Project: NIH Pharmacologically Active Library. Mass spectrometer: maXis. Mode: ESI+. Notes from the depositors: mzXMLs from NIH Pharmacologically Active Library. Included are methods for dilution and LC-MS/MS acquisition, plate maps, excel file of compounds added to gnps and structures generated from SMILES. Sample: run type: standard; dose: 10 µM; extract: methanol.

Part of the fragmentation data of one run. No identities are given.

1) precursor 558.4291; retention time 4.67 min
(55.987 56)
(73.932 65)
(98.044 100)
(115.072 66)
(136.920 68)
(160.041 95)
(175.131 65)
(337.089 85)
(391.148 85)
(502.929 61)

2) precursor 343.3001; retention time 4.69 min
(139.885 55)
(200.792 48)
(215.082 46)
(218.120 43)
(240.241 100)
(241.241 53)
(256.923 51)
(282.191 56)
(300.106 53)
(332.229 47)

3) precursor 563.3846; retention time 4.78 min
(124.902 25)
(134.971 38)
(245.068 31)
(250.163 27)
(272.217 28)
(275.141 34)
(317.097 31)
(326.026 28)
(427.047 36)
(561.368 100)

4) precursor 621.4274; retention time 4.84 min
(236.961 25)
(277.252 31)
(298.175 31)
(336.312 33)
(345.136 24)
(399.374 34)
(445.798 29)
(454.950 35)
(507.206 25)
(621.424 100)

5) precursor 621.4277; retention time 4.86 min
(190.122 10)
(195.039 13)
(257.124 11)
(283.309 13)
(297.921 13)
(359.250 10)
(414.145 11)
(502.354 14)
(552.481 11)
(621.420 100)

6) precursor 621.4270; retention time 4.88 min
(201.066 64)
(273.165 100)
(298.860 67)
(316.806 60)
(342.947 60)
(387.233 66)
(431.869 76)
(580.632 60)
(591.149 60)
(619.494 66)

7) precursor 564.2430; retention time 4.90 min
(89.066 21)
(120.046 100)
(214.072 19)
(227.035 32)
(244.060 76)
(286.099 24)
(291.117 21)
(328.151 30)
(330.157 20)
(446.178 20)

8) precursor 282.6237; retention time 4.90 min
(46.041 50)
(102.925 55)
(120.046 86)
(144.051 58)
(178.925 49)
(183.097 61)
(192.065 54)
(216.063 100)
(217.075 54)
(257.070 62)

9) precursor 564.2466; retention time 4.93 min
(120.043 100)
(201.057 80)
(267.034 65)
(298.024 61)
(326.102 68)
(329.153 57)
(353.307 75)
(360.870 56)
(389.182 49)
(506.005 57)

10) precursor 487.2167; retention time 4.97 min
(242.057 60)
(257.069 67)
(284.106 34)
(285.062 100)
(286.057 57)
(299.112 57)
(300.116 35)
(327.109 69)
(328.110 38)
(369.154 91)

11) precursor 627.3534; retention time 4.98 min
(117.070 61)
(145.066 46)
(176.105 41)
(188.117 38)
(203.123 62)
(227.107 68)
(231.149 100)
(326.179 49)
(340.192 72)
(341.191 45)

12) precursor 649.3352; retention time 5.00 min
(160.048 100)
(161.056 37)
(227.110 28)
(279.102 56)
(322.138 30)
(362.172 28)
(363.183 35)
(365.183 76)
(512.249 39)
(649.328 35)

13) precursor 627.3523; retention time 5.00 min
(103.057 34)
(149.836 32)
(172.113 91)
(176.104 47)
(181.062 35)
(188.102 59)
(227.105 59)
(231.150 52)
(326.168 43)
(340.191 100)

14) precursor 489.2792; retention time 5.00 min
(212.130 35)
(214.144 37)
(227.106 100)
(228.111 54)
(253.923 46)
(257.066 51)
(284.106 34)
(299.106 57)
(327.107 53)
(369.158 52)

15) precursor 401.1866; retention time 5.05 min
(110.974 48)
(131.083 46)
(147.120 47)
(150.002 78)
(228.936 70)
(240.894 61)
(244.063 45)
(315.151 54)
(359.139 90)
(401.184 100)

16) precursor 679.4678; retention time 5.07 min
(250.179 54)
(289.107 57)
(335.156 47)
(344.010 55)
(404.822 40)
(454.331 49)
(476.819 100)
(526.398 44)
(605.393 46)
(668.971 55)

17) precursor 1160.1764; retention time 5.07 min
(203.998 26)
(237.148 30)
(237.191 23)
(239.160 100)
(325.764 25)
(619.697 36)
(793.918 23)
(943.993 44)
(961.020 25)
(993.270 24)

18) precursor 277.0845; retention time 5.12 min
(114.026 18)
(142.041 38)
(161.045 100)
(161.083 19)
(162.050 20)
(187.029 19)
(188.039 24)
(231.085 21)
(232.084 17)
(263.076 42)

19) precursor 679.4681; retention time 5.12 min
(175.102 4)
(319.910 5)
(341.258 4)
(348.026 4)
(425.921 4)
(452.814 4)
(567.292 4)
(573.390 4)
(581.866 4)
(679.458 100)

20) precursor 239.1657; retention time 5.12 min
(104.063 38)
(125.058 42)
(126.971 38)
(137.035 100)
(141.019 50)
(158.958 44)
(170.098 40)
(187.036 38)
(194.911 35)
(218.064 46)

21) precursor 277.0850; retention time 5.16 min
(111.048 11)
(114.030 12)
(141.040 12)
(142.047 25)
(160.034 9)
(161.046 100)
(162.051 14)
(231.087 33)
(263.075 48)
(264.087 15)

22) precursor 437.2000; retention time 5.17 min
(146.053 45)
(159.077 45)
(160.112 52)
(225.199 50)
(231.021 45)
(303.125 100)
(304.112 56)
(304.897 66)
(323.004 53)
(409.839 56)

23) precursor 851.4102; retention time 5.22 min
(437.194 100)
(438.195 25)
(439.200 10)
(807.991 4)
(809.004 3)

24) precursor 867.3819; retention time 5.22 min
(299.803 6)
(361.003 6)
(423.735 6)
(438.212 5)
(453.167 100)
(454.168 34)
(455.178 13)
(523.999 5)
(590.163 5)
(665.064 5)

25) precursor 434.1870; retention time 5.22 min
(105.960 80)
(107.086 81)
(194.947 86)
(261.123 86)
(281.139 83)
(295.275 83)
(321.771 85)
(333.871 100)
(349.186 85)
(431.278 81)

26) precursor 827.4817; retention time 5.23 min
(176.136 21)
(311.238 23)
(411.303 21)
(435.870 20)
(437.192 100)
(438.235 24)
(471.178 33)
(502.877 28)
(532.852 25)
(636.662 25)

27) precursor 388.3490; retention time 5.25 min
(121.030 36)
(133.977 40)
(136.135 35)
(149.024 100)
(179.045 29)
(224.000 32)
(264.866 27)
(270.074 28)
(312.186 42)
(327.152 30)

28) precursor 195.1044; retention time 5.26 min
(95.052 69)
(117.032 35)
(120.961 38)
(121.028 100)
(122.950 30)
(136.093 32)
(136.997 37)
(144.056 32)
(174.970 33)
(185.012 34)

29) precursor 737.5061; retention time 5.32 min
(166.008 20)
(184.152 29)
(382.825 23)
(386.001 23)
(471.105 23)
(487.203 20)
(507.184 21)
(644.546 23)
(698.740 24)
(737.505 100)

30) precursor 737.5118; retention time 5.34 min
(158.968 93)
(219.177 71)
(249.183 75)
(302.151 89)
(360.104 79)
(506.673 71)
(509.196 100)
(581.127 68)
(646.088 84)
(710.075 70)

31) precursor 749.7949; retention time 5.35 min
(386.096 41)
(403.110 34)
(487.209 100)
(488.206 61)
(489.207 31)
(506.181 88)
(507.179 31)
(543.157 68)
(544.176 34)
(561.176 81)

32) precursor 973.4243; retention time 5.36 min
(328.159 3)
(360.107 11)
(361.114 3)
(402.160 8)
(403.161 5)
(445.163 14)
(487.209 100)
(488.213 22)
(489.217 3)
(490.221 3)

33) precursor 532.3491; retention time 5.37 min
(116.920 21)
(173.143 18)
(176.117 23)
(184.960 18)
(190.015 19)
(203.142 34)
(219.176 100)
(220.178 20)
(221.184 18)
(323.072 19)

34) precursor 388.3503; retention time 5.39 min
(107.088 36)
(119.087 39)
(129.058 37)
(149.024 100)
(151.146 29)
(199.042 34)
(200.947 41)
(202.955 38)
(203.072 29)
(338.381 35)

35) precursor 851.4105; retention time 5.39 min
(278.283 23)
(367.151 26)
(437.197 100)
(438.195 42)
(452.225 23)
(500.309 22)
(543.962 23)
(607.976 26)
(615.774 23)
(807.990 43)

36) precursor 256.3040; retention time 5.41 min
(107.086 100)
(108.883 39)
(153.069 46)
(154.071 39)
(155.055 36)
(158.096 40)
(181.102 43)
(209.117 38)
(222.943 47)
(256.302 49)

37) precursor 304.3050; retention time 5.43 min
(50.063 21)
(91.056 97)
(113.089 20)
(113.890 20)
(134.999 25)
(144.917 20)
(162.131 18)
(212.239 100)
(213.240 42)
(304.301 47)

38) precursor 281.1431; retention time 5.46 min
(87.959 27)
(105.073 41)
(119.040 41)
(120.939 35)
(133.066 100)
(134.068 34)
(151.074 28)
(153.947 33)
(199.134 33)
(211.999 35)

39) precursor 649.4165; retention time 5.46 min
(160.051 24)
(224.089 21)
(226.943 28)
(267.913 22)
(362.861 20)
(437.212 23)
(536.832 21)
(603.428 40)
(631.249 22)
(649.412 100)

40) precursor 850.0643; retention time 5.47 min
(132.992 14)
(277.924 12)
(319.813 13)
(349.818 14)
(350.134 15)
(364.121 16)
(437.191 100)
(438.194 32)
(693.959 13)
(807.994 21)

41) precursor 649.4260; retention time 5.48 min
(133.061 95)
(194.069 98)
(335.148 75)
(353.165 77)
(389.182 77)
(438.186 71)
(443.116 100)
(453.308 70)
(510.100 79)
(547.328 68)

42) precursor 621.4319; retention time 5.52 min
(110.007 99)
(154.093 100)
(194.125 74)
(250.179 57)
(291.195 65)
(372.148 57)
(454.122 57)
(455.557 89)
(465.698 82)
(493.043 60)

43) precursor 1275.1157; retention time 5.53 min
(128.954 39)
(354.099 100)
(355.093 39)
(357.099 50)
(753.627 44)
(920.608 51)
(943.765 47)
(943.988 46)
(945.013 54)
(1057.320 38)

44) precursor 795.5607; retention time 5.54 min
(123.943 23)
(350.689 61)
(357.411 26)
(400.871 32)
(468.166 21)
(484.919 23)
(532.520 35)
(634.910 21)
(655.841 32)
(795.550 100)

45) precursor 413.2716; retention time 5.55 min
(105.070 56)
(133.069 99)
(145.044 48)
(148.080 49)
(163.031 51)
(179.000 50)
(189.220 62)
(255.235 56)
(306.045 47)
(312.290 100)

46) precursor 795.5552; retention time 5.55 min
(116.076 90)
(315.960 88)
(413.271 100)
(498.783 90)
(530.245 86)
(559.285 84)
(582.725 86)
(595.842 78)
(630.255 74)
(793.552 94)

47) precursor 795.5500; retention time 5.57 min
(107.971 12)
(128.949 11)
(340.151 13)
(354.880 11)
(450.833 12)
(492.049 12)
(492.398 14)
(638.767 14)
(724.701 11)
(795.545 100)

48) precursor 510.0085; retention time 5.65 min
(130.014 41)
(159.011 50)
(243.140 99)
(254.888 55)
(270.215 44)
(289.153 100)
(291.185 54)
(307.160 52)
(353.872 41)
(396.785 47)

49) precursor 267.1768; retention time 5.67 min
(58.909 8)
(75.025 10)
(98.985 100)
(100.986 7)
(119.090 8)
(120.955 7)
(149.077 7)
(156.073 7)
(162.996 10)
(166.100 11)

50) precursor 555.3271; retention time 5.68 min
(164.032 26)
(234.089 23)
(246.922 21)
(287.198 24)
(289.154 100)
(290.155 25)
(308.179 23)
(310.956 26)
(356.866 21)
(484.271 24)

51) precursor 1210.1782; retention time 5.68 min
(233.088 26)
(287.843 15)
(288.103 17)
(289.152 100)
(307.164 15)
(327.905 20)
(689.688 16)
(848.711 16)
(983.009 19)
(1075.134 15)

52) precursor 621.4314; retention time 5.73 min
(276.249 57)
(315.091 55)
(315.197 53)
(339.917 88)
(401.099 55)
(402.252 67)
(407.156 53)
(494.782 53)
(619.380 57)
(621.426 100)

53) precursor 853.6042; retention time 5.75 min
(226.946 65)
(345.221 68)
(375.161 75)
(386.443 76)
(467.883 72)
(469.175 65)
(663.079 65)
(698.613 65)
(807.992 100)
(834.957 69)

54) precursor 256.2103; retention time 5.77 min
(71.079 24)
(129.070 20)
(131.067 21)
(134.062 20)
(171.105 100)
(172.108 36)
(181.091 21)
(184.114 22)
(185.117 32)
(198.935 21)

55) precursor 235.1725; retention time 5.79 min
(91.053 18)
(98.977 19)
(99.050 17)
(99.989 22)
(118.042 17)
(133.065 23)
(133.103 18)
(179.107 100)
(208.005 18)
(235.175 28)

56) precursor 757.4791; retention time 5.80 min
(122.116 11)
(148.958 12)
(248.078 10)
(259.116 12)
(333.871 10)
(371.166 14)
(393.305 13)
(530.534 11)
(644.980 13)
(757.470 100)

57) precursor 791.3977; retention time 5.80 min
(143.841 10)
(158.961 10)
(234.120 11)
(369.187 10)
(382.436 11)
(407.181 100)
(408.183 28)
(425.207 11)
(513.289 12)
(789.248 10)

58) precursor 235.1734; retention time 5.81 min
(105.075 25)
(107.048 28)
(133.061 20)
(135.043 19)
(144.092 19)
(148.109 18)
(163.077 24)
(163.115 30)
(179.108 100)
(219.126 26)

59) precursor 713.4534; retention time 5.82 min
(142.061 22)
(183.100 27)
(200.102 23)
(246.105 21)
(290.130 22)
(386.212 24)
(391.944 29)
(580.254 22)
(686.399 22)
(713.450 100)

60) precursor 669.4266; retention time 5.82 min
(102.071 66)
(126.064 58)
(127.065 58)
(176.165 76)
(199.092 76)
(287.154 60)
(371.170 67)
(421.243 67)
(435.232 100)
(533.950 59)

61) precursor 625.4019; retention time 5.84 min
(111.041 60)
(155.075 65)
(179.202 63)
(196.900 65)
(199.092 100)
(215.082 72)
(230.108 66)
(233.107 60)
(246.119 57)
(301.162 78)

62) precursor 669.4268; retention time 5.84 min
(200.082 72)
(204.979 65)
(285.908 65)
(298.914 76)
(386.244 70)
(398.051 100)
(507.004 63)
(541.208 63)
(545.147 62)
(596.114 66)

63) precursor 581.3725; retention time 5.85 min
(140.078 63)
(155.073 56)
(171.063 100)
(200.101 60)
(201.095 59)
(215.095 59)
(271.168 80)
(279.886 56)
(324.146 55)
(352.918 55)

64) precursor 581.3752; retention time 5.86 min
(127.040 77)
(155.068 64)
(199.094 63)
(215.091 63)
(215.918 64)
(315.179 58)
(408.149 54)
(469.235 100)
(505.245 59)
(578.391 57)

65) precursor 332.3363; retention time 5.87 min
(91.056 45)
(109.068 21)
(121.069 22)
(143.996 21)
(187.019 29)
(219.042 85)
(240.267 100)
(241.267 23)
(276.060 24)
(299.070 26)

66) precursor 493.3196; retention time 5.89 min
(123.118 10)
(171.067 7)
(199.092 7)
(222.902 7)
(243.114 10)
(318.872 8)
(404.162 8)
(448.155 8)
(474.111 7)
(493.312 100)

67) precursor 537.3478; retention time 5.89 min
(130.037 75)
(153.005 87)
(156.093 100)
(229.104 76)
(348.892 73)
(373.802 75)
(434.873 75)
(448.972 73)
(471.874 91)
(534.839 92)

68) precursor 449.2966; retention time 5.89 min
(145.054 67)
(152.076 61)
(194.092 79)
(198.761 61)
(199.095 100)
(274.017 62)
(316.162 61)
(402.172 73)
(410.170 66)
(421.244 62)

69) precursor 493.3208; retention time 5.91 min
(101.950 87)
(177.109 94)
(191.004 79)
(199.090 92)
(227.012 100)
(321.121 89)
(360.704 90)
(401.202 83)
(403.985 87)
(432.663 85)

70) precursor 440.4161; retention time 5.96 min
(102.094 17)
(230.060 12)
(248.730 12)
(283.264 98)
(284.268 24)
(285.270 10)
(300.290 29)
(340.321 100)
(341.325 30)
(440.411 19)

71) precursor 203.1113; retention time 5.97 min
(105.072 42)
(115.062 21)
(121.065 20)
(125.975 20)
(127.054 20)
(128.061 20)
(131.049 37)
(145.067 100)
(146.067 57)
(161.097 51)

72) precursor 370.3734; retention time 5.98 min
(100.112 27)
(142.160 100)
(143.164 35)
(180.946 8)
(196.107 10)
(198.016 9)
(202.179 34)
(203.183 8)
(210.129 8)
(307.303 8)

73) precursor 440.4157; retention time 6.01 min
(102.095 49)
(121.988 33)
(123.087 27)
(133.100 23)
(181.019 22)
(193.217 25)
(229.107 24)
(283.262 100)
(293.162 22)
(340.320 38)

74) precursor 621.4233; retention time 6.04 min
(199.905 49)
(240.908 37)
(261.077 44)
(347.206 39)
(389.182 50)
(504.202 42)
(549.561 48)
(597.451 39)
(612.514 38)
(621.419 100)

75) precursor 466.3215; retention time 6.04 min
(216.066 52)
(286.106 39)
(299.119 32)
(303.079 33)
(328.147 100)
(329.157 31)
(341.161 36)
(342.171 39)
(344.148 41)
(385.094 33)

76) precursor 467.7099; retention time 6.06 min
(254.250 32)
(257.065 41)
(258.053 42)
(271.129 35)
(286.102 51)
(299.120 58)
(313.164 38)
(328.157 72)
(341.157 100)
(387.159 36)

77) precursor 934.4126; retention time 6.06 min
(244.837 47)
(271.135 52)
(313.165 80)
(329.156 100)
(334.307 56)
(340.148 53)
(345.140 53)
(369.168 47)
(411.081 50)
(420.202 80)

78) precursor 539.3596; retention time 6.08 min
(121.065 4)
(135.046 3)
(136.052 16)
(151.041 6)
(166.064 100)
(167.067 13)
(181.087 78)
(182.091 9)
(283.263 4)
(340.316 3)

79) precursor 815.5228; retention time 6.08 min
(117.090 14)
(134.997 13)
(242.006 14)
(413.275 16)
(454.959 15)
(524.764 14)
(534.010 15)
(618.746 13)
(744.401 13)
(815.515 100)

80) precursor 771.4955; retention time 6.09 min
(364.072 13)
(370.158 14)
(371.181 14)
(388.817 13)
(412.850 14)
(618.350 15)
(662.443 14)
(741.244 14)
(742.528 18)
(771.486 100)

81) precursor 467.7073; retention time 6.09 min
(195.870 53)
(216.069 61)
(229.077 54)
(281.076 59)
(286.106 88)
(328.146 69)
(341.162 100)
(360.133 65)
(365.132 54)
(387.177 54)

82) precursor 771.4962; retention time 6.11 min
(162.975 89)
(194.966 69)
(199.113 73)
(240.194 100)
(242.101 74)
(310.118 92)
(331.174 71)
(405.130 76)
(471.216 71)
(702.774 95)

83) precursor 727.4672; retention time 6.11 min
(155.080 7)
(199.088 7)
(200.093 7)
(233.098 8)
(311.234 7)
(324.952 6)
(355.919 6)
(614.293 6)
(642.343 6)
(727.457 100)

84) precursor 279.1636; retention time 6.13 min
(92.895 5)
(121.028 13)
(122.034 4)
(140.085 5)
(147.122 5)
(149.024 100)
(150.027 11)
(150.058 4)
(165.063 4)
(201.054 4)

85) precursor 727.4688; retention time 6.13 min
(214.117 82)
(231.111 95)
(244.128 77)
(306.121 98)
(315.178 77)
(348.159 77)
(448.263 86)
(493.286 88)
(641.371 100)
(642.343 98)

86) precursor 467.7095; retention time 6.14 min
(214.064 35)
(257.070 55)
(258.065 33)
(287.106 31)
(299.117 51)
(312.150 33)
(328.157 41)
(341.160 100)
(342.164 52)
(368.066 30)

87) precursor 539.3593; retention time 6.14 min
(102.095 17)
(136.049 28)
(137.060 17)
(166.062 100)
(181.089 63)
(234.071 17)
(279.037 17)
(283.263 19)
(340.314 17)
(515.269 18)

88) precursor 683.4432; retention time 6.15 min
(129.996 52)
(155.069 60)
(170.094 63)
(215.090 75)
(244.125 55)
(288.150 60)
(315.173 50)
(597.313 100)
(598.332 63)
(679.470 51)

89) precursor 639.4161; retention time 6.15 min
(140.089 4)
(155.067 5)
(172.076 6)
(186.082 6)
(199.096 6)
(215.091 7)
(225.106 4)
(332.410 5)
(553.287 7)
(639.409 100)

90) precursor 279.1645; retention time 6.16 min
(61.980 8)
(94.040 7)
(109.030 7)
(121.027 11)
(141.073 7)
(149.024 100)
(167.916 7)
(178.032 7)
(197.078 7)
(236.134 9)

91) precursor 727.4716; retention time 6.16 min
(111.041 23)
(155.060 25)
(311.044 30)
(317.096 27)
(337.122 25)
(415.710 28)
(477.066 29)
(491.811 24)
(573.136 27)
(727.461 100)

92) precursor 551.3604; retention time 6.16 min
(123.116 13)
(143.021 12)
(203.247 13)
(293.182 16)
(340.893 15)
(393.122 14)
(466.249 16)
(469.882 12)
(545.964 13)
(551.353 100)

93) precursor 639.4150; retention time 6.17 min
(112.054 10)
(115.081 8)
(166.162 8)
(199.102 10)
(259.107 10)
(271.154 12)
(287.149 14)
(553.303 11)
(554.296 9)
(639.410 100)

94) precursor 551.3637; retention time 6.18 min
(117.964 12)
(119.957 15)
(156.058 12)
(200.105 9)
(259.119 11)
(303.133 10)
(365.943 10)
(377.965 11)
(465.245 13)
(551.357 100)

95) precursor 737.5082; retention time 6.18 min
(156.945 20)
(336.860 22)
(343.205 21)
(382.163 22)
(391.101 20)
(524.546 22)
(564.711 22)
(637.380 20)
(671.449 30)
(737.500 100)

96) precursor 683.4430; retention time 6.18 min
(156.947 24)
(243.115 23)
(253.119 23)
(277.941 31)
(325.225 24)
(405.159 33)
(450.872 29)
(680.935 24)
(681.169 24)
(683.438 100)

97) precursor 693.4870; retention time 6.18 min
(97.997 37)
(301.145 100)
(303.134 37)
(314.857 48)
(330.653 37)
(377.017 43)
(401.170 41)
(405.435 39)
(419.164 37)
(419.962 37)

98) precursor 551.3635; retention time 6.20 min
(111.043 75)
(171.063 57)
(186.085 100)
(188.071 56)
(199.094 63)
(215.090 61)
(287.146 55)
(287.169 60)
(465.242 88)
(466.255 49)

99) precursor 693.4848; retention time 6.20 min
(122.058 10)
(127.065 12)
(156.912 13)
(419.168 10)
(492.103 10)
(507.685 10)
(550.770 11)
(604.296 12)
(684.768 10)
(693.479 100)

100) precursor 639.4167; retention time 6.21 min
(180.957 70)
(213.134 82)
(245.102 67)
(276.116 80)
(287.144 66)
(359.212 72)
(392.204 66)
(408.683 80)
(432.833 69)
(448.896 100)

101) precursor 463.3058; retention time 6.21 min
(141.057 25)
(141.926 25)
(171.067 25)
(239.803 20)
(293.107 18)
(352.948 22)
(384.825 23)
(415.061 18)
(459.146 22)
(463.306 100)

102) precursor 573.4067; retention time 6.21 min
(126.874 34)
(129.991 29)
(150.083 30)
(158.109 29)
(288.158 31)
(289.178 29)
(339.073 27)
(390.205 100)
(404.217 27)
(434.208 34)

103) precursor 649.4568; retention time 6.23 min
(128.963 10)
(156.947 10)
(230.126 13)
(250.173 9)
(265.894 10)
(321.924 9)
(481.282 12)
(513.175 9)
(647.441 9)
(649.452 100)

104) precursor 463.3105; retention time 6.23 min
(87.864 53)
(133.061 45)
(188.064 57)
(199.096 100)
(215.089 47)
(234.915 49)
(311.820 47)
(361.256 46)
(377.199 66)
(411.783 49)

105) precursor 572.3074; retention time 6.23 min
(175.072 11)
(288.159 19)
(348.154 10)
(378.178 21)
(390.203 100)
(391.209 60)
(405.230 33)
(420.210 23)
(434.227 39)
(435.237 19)

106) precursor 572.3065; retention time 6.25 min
(288.155 25)
(344.185 9)
(348.157 16)
(349.162 12)
(390.205 100)
(391.207 23)
(405.225 12)
(420.213 20)
(434.230 14)
(435.232 10)

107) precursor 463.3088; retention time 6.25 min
(111.039 88)
(125.970 80)
(127.033 87)
(143.994 87)
(156.079 73)
(258.991 88)
(273.756 95)
(277.838 73)
(325.157 77)
(419.159 100)

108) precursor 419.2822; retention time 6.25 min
(120.083 16)
(134.842 17)
(191.062 19)
(214.936 18)
(233.904 20)
(241.040 16)
(293.141 19)
(296.178 18)
(333.165 18)
(419.278 100)

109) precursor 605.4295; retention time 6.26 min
(118.076 35)
(120.050 34)
(139.034 37)
(201.114 32)
(300.972 33)
(375.245 30)
(426.812 36)
(461.468 32)
(524.413 30)
(605.426 100)

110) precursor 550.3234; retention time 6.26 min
(126.896 34)
(135.075 38)
(151.147 47)
(166.951 41)
(176.106 100)
(191.114 35)
(207.082 62)
(217.111 58)
(300.041 37)
(547.377 39)

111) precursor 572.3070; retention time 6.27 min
(175.073 17)
(288.157 27)
(348.159 16)
(349.163 15)
(390.203 100)
(391.208 37)
(405.227 33)
(420.216 20)
(434.223 20)
(435.234 22)

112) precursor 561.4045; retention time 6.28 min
(143.166 65)
(161.045 85)
(192.959 100)
(283.215 67)
(297.035 72)
(303.165 68)
(332.860 68)
(378.971 67)
(454.767 80)
(515.310 68)

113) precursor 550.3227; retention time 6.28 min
(139.083 48)
(149.023 50)
(151.066 46)
(176.109 88)
(185.039 50)
(195.137 100)
(280.182 57)
(281.192 50)
(372.160 45)
(453.953 49)

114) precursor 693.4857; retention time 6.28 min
(220.933 100)
(305.265 75)
(325.875 98)
(347.818 78)
(369.833 82)
(384.926 71)
(408.321 84)
(437.174 86)
(486.125 86)
(544.120 89)

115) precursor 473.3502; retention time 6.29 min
(102.047 51)
(150.009 46)
(168.042 49)
(190.930 54)
(204.959 52)
(300.865 46)
(308.844 46)
(323.175 100)
(337.236 50)
(376.005 58)

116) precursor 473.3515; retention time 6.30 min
(137.984 53)
(148.111 42)
(238.873 52)
(264.131 47)
(305.155 100)
(310.911 42)
(313.203 44)
(328.171 45)
(334.380 60)
(411.250 45)

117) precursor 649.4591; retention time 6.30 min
(239.135 12)
(276.920 10)
(315.161 10)
(375.234 12)
(384.110 9)
(391.258 9)
(529.269 10)
(559.374 9)
(602.888 9)
(649.451 100)

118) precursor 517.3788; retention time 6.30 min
(132.073 22)
(167.002 23)
(169.916 25)
(208.097 24)
(228.899 29)
(323.265 23)
(341.095 24)
(352.892 25)
(375.380 24)
(517.375 100)
